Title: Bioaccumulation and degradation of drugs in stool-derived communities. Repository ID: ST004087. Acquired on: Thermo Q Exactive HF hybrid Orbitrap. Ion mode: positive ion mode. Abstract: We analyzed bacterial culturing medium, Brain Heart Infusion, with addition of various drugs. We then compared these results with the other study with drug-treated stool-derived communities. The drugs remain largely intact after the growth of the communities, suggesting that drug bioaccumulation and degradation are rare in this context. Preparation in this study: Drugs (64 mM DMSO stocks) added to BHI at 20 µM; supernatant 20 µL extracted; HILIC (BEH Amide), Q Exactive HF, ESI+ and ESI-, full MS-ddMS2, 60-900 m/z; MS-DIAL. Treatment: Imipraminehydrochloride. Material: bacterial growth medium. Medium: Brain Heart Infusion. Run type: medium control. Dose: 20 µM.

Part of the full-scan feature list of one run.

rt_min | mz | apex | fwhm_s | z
0.55 | 281.150 | 3.2e5 | 4 | -
0.55 | 196.957 | 3.1e6 | 4 | -
0.55 | 319.187 | 3.0e6 | 3 | -
0.55 | 301.212 | 2.4e6 | 2 | -
0.55 | 167.082 | 2.3e6 | 2 | -
0.55 | 453.307 | 1.9e6 | 3 | -
0.55 | 194.129 | 1.2e6 | 7 | -
0.55 | 241.027 | 1.2e6 | 2 | -
0.55 | 398.265 | 9.6e5 | 2 | -
0.55 | 206.129 | 9.0e5 | 6 | -
0.55 | 402.075 | 8.8e5 | 1 | -
0.55 | 192.102 | 8.4e5 | 10 | -
0.55 | 258.145 | 8.2e5 | 2 | -
0.55 | 379.187 | 6.7e5 | 2 | -
0.55 | 239.149 | 6.2e5 | 2 | -
0.55 | 329.207 | 6.0e5 | 2 | -
0.55 | 269.186 | 5.2e5 | 2 | -
0.55 | 344.228 | 5.1e5 | 2 | -
0.55 | 285.124 | 4.4e5 | 2 | -
0.55 | 207.088 | 4.4e5 | 2 | -
0.55 | 360.181 | 4.1e5 | 2 | -
0.55 | 338.208 | 3.3e5 | 2 | -
0.56 | 252.123 | 4.7e6 | 3 | 1
0.56 | 117.006 | 3.7e6 | 1 | -
0.56 | 128.514 | 3.7e6 | 1 | -
0.56 | 217.977 | 2.8e6 | 3 | -
0.56 | 175.983 | 2.4e6 | 2 | -
0.56 | 199.144 | 1.4e6 | 2 | -
0.56 | 176.951 | 1.1e6 | 1 | -
0.56 | 198.113 | 9.9e5 | 3 | -
0.56 | 126.494 | 4.6e6 | 2 | -
0.56 | 287.197 | 4.4e6 | 3 | -
0.56 | 147.007 | 2.8e6 | 3 | -
0.56 | 255.963 | 2.1e6 | 7 | -
0.57 | 178.090 | 4.6e6 | 3 | -
0.57 | 135.500 | 4.3e6 | 3 | -
0.57 | 365.903 | 2.1e6 | 7 | -
0.57 | 194.154 | 2.0e6 | 113 | -
0.57 | 134.956 | 1.9e6 | 8 | -
0.57 | 324.877 | 1.7e6 | 2 | -
0.57 | 184.097 | 1.0e6 | 2 | -
0.58 | 81.004 | 2.1e6 | 3 | -
0.58 | 156.998 | 1.8e6 | 1 | -
0.58 | 135.055 | 1.2e6 | 3 | -
0.58 | 111.056 | 1.6e6 | 3 | -
0.59 | 159.039 | 3.8e6 | 4 | -
0.59 | 145.986 | 3.1e6 | 3 | -
0.59 | 81.014 | 2.7e6 | 2 | -
0.60 | 62.990 | 3.5e6 | 7 | -
0.60 | 373.007 | 3.1e6 | 1 | -
0.60 | 143.990 | 1.9e6 | 3 | -
0.61 | 62.019 | 4.1e6 | 4 | -
0.61 | 402.890 | 3.1e6 | 4 | -
0.61 | 146.060 | 2.9e6 | 5 | -
0.61 | 63.007 | 2.5e6 | 5 | -
0.61 | 65.994 | 2.4e6 | 7 | -
0.61 | 294.993 | 2.0e6 | 2 | -
0.61 | 246.931 | 1.7e6 | 6 | -
0.61 | 260.956 | 1.5e6 | 4 | -
0.61 | 274.184 | 1.4e6 | 8 | -
0.61 | 81.004 | 2.0e6 | 6 | -
0.61 | 139.087 | 1.7e6 | 3 | -
0.62 | 158.063 | 2.9e6 | 7 | -
0.62 | 83.017 | 2.0e6 | 7 | -
0.63 | 154.086 | 3.6e6 | 8 | -
0.63 | 161.027 | 2.5e6 | 5 | -
0.63 | 453.307 | 1.4e6 | 3 | -
0.64 | 115.050 | 2.7e6 | 4 | -
0.64 | 273.181 | 2.2e6 | 9 | -
0.65 | 160.097 | 3.0e6 | 2 | -
0.65 | 162.077 | 2.5e6 | 5 | -
0.66 | 124.076 | 3.7e6 | 10 | -
0.66 | 225.123 | 1.6e6 | 2 | -
0.66 | 259.165 | 1.4e6 | 5 | -
0.66 | 104.071 | 1.4e6 | 6 | -
0.66 | 305.171 | 2.8e6 | 9 | -
0.66 | 204.123 | 2.2e6 | 5 | -
0.66 | 199.189 | 1.6e6 | 93 | -
0.66 | 188.092 | 1.4e6 | 5 | -
0.66 | 223.968 | 1.3e6 | 4 | -
0.66 | 456.052 | 1.2e6 | 2 | -
0.67 | 339.137 | 3.8e6 | 3 | -
0.67 | 108.045 | 1.7e6 | 4 | -
0.68 | 138.091 | 3.2e6 | 6 | -
0.68 | 186.076 | 1.5e6 | 3 | -
0.68 | 301.119 | 1.5e6 | 4 | -
0.68 | 336.167 | 1.0e6 | 2 | -
0.68 | 378.039 | 7.5e5 | 2 | -
0.68 | 164.093 | 6.7e5 | 2 | -
0.68 | 236.963 | 4.4e6 | 5 | -
0.68 | 361.048 | 1.3e6 | 2 | -
0.68 | 421.245 | 1.1e6 | 3 | -
0.68 | 233.095 | 9.7e5 | 4 | -
0.69 | 220.976 | 1.3e6 | 9 | -
0.70 | 128.514 | 2.3e6 | 6 | -
0.70 | 217.977 | 2.1e6 | 7 | -
0.70 | 72.081 | 1.5e6 | 6 | -
0.70 | 241.082 | 1.0e6 | 2 | -
0.70 | 149.071 | 3.1e6 | 4 | -
0.70 | 117.006 | 2.9e6 | 5 | -
0.70 | 296.136 | 1.0e6 | 6 | -
0.70 | 236.095 | 8.7e5 | 3 | -
0.70 | 135.055 | 8.5e5 | 4 | -
0.70 | 195.936 | 6.2e5 | 2 | -
0.70 | 108.001 | 5.2e5 | 3 | -
0.71 | 227.139 | 4.5e6 | 6 | 1
0.71 | 207.186 | 2.6e6 | 4 | -
0.71 | 128.071 | 2.4e6 | 4 | -
0.71 | 229.155 | 2.2e6 | 4 | -
0.71 | 79.027 | 1.6e6 | 4 | -
0.71 | 199.975 | 1.1e6 | 3 | -
0.71 | 208.097 | 9.0e5 | 4 | -
0.71 | 301.176 | 6.9e5 | 2 | -
0.71 | 292.030 | 6.2e5 | 2 | -
0.72 | 201.123 | 1.5e6 | 6 | -
0.72 | 357.899 | 7.1e5 | 2 | -
0.72 | 177.102 | 7.0e5 | 4 | -
0.72 | 239.139 | 6.6e5 | 6 | -
0.72 | 122.097 | 4.1e6 | 4 | -
0.72 | 173.129 | 4.1e6 | 6 | -
0.72 | 241.170 | 1.6e6 | 5 | -
0.72 | 370.234 | 1.2e6 | 6 | -
0.72 | 263.999 | 1.1e6 | 2 | -
0.72 | 213.102 | 8.7e5 | 4 | -
0.72 | 260.976 | 6.6e5 | 3 | -
0.72 | 143.082 | 6.4e5 | 4 | -
0.72 | 226.012 | 3.6e5 | 5 | -
0.73 | 281.284 | 3.2e6 | 2 | -
0.73 | 168.063 | 2.7e6 | 2 | -
0.73 | 309.156 | 1.2e6 | 5 | -
0.73 | 331.915 | 1.0e6 | 2 | -
0.73 | 132.066 | 6.4e5 | 3 | -
0.73 | 219.979 | 6.2e5 | 2 | -
0.73 | 301.048 | 6.1e5 | 4 | -
0.73 | 210.059 | 4.3e5 | 3 | -
0.74 | 281.292 | 4.1e6 | 2 | -
0.74 | 110.020 | 3.5e6 | 3 | -
0.74 | 114.055 | 2.0e6 | 5 | -
0.74 | 342.075 | 9.5e5 | 4 | -
0.74 | 198.113 | 8.9e5 | 8 | -
0.74 | 282.117 | 8.6e5 | 3 | -
0.74 | 288.134 | 6.9e5 | 4 | -
0.74 | 282.535 | 6.7e5 | 4 | -
0.74 | 235.108 | 5.6e5 | 8 | -
0.74 | 200.092 | 5.1e5 | 3 | -
0.74 | 227.011 | 5.0e5 | 2 | -
0.74 | 241.155 | 3.8e5 | 6 | -
0.74 | 156.066 | 3.0e6 | 3 | -
0.74 | 174.076 | 1.9e6 | 2 | -
0.74 | 281.167 | 1.4e6 | 8 | -
0.74 | 196.058 | 9.2e5 | 2 | -
0.74 | 439.133 | 6.6e5 | 2 | -
0.74 | 87.100 | 6.4e5 | 4 | -
0.74 | 182.990 | 5.7e5 | 3 | -
0.74 | 296.069 | 5.7e5 | 3 | -
0.74 | 218.154 | 4.7e5 | 4 | -
0.75 | 511.256 | 1.0e6 | 7 | -
0.75 | 78.825 | 9.2e5 | 2 | -
0.75 | 291.134 | 7.0e5 | 8 | -
0.75 | 279.877 | 5.6e5 | 4 | -
0.76 | 280.181 | 4.3e5 | 5 | -
0.76 | 184.986 | 4.1e6 | 17 | -
0.76 | 138.995 | 2.9e6 | 15 | -
0.76 | 281.173 | 2.2e6 | 6 | -
0.76 | 291.155 | 1.8e6 | 4 | -
0.76 | 186.981 | 1.6e6 | 16 | -
0.76 | 159.113 | 1.5e6 | 4 | -
0.76 | 211.126 | 1.1e6 | 6 | -
0.76 | 358.057 | 8.1e5 | 3 | -
0.76 | 282.294 | 7.9e5 | 4 | -
0.76 | 120.066 | 6.7e5 | 29 | -
0.76 | 212.092 | 5.9e5 | 8 | -
0.76 | 313.144 | 5.3e5 | 25 | -
0.76 | 224.139 | 4.5e5 | 2 | -
0.76 | 202.107 | 4.3e5 | 2 | -
0.77 | 169.076 | 4.5e6 | 3 | -
0.77 | 227.154 | 4.3e6 | 6 | 1
0.77 | 205.170 | 4.3e6 | 6 | -
0.77 | 159.969 | 2.2e6 | 13 | -
0.77 | 158.081 | 2.2e6 | 4 | -
0.77 | 113.964 | 2.2e6 | 21 | -
0.77 | 183.989 | 1.5e6 | 13 | -
0.77 | 139.988 | 1.3e6 | 17 | -
0.77 | 97.969 | 1.3e6 | 14 | -
0.77 | 266.165 | 1.3e6 | 6 | -
0.77 | 317.031 | 1.1e6 | 4 | -
0.77 | 200.996 | 1.1e6 | 13 | -
0.77 | 180.102 | 1.0e6 | 6 | -
0.77 | 261.144 | 1.0e6 | 7 | -
0.77 | 311.175 | 9.8e5 | 2 | -
0.77 | 247.108 | 9.4e5 | 3 | -
0.77 | 255.134 | 9.3e5 | 3 | -
0.77 | 252.123 | 8.7e5 | 2 | -
0.77 | 287.889 | 8.6e5 | 6 | -
0.77 | 181.988 | 8.5e5 | 13 | -
0.77 | 163.087 | 8.1e5 | 4 | -
0.77 | 143.959 | 5.4e5 | 6 | -
0.77 | 111.056 | 4.9e5 | 2 | -
0.77 | 128.107 | 4.6e5 | 8 | -
0.77 | 194.093 | 4.3e5 | 3 | -
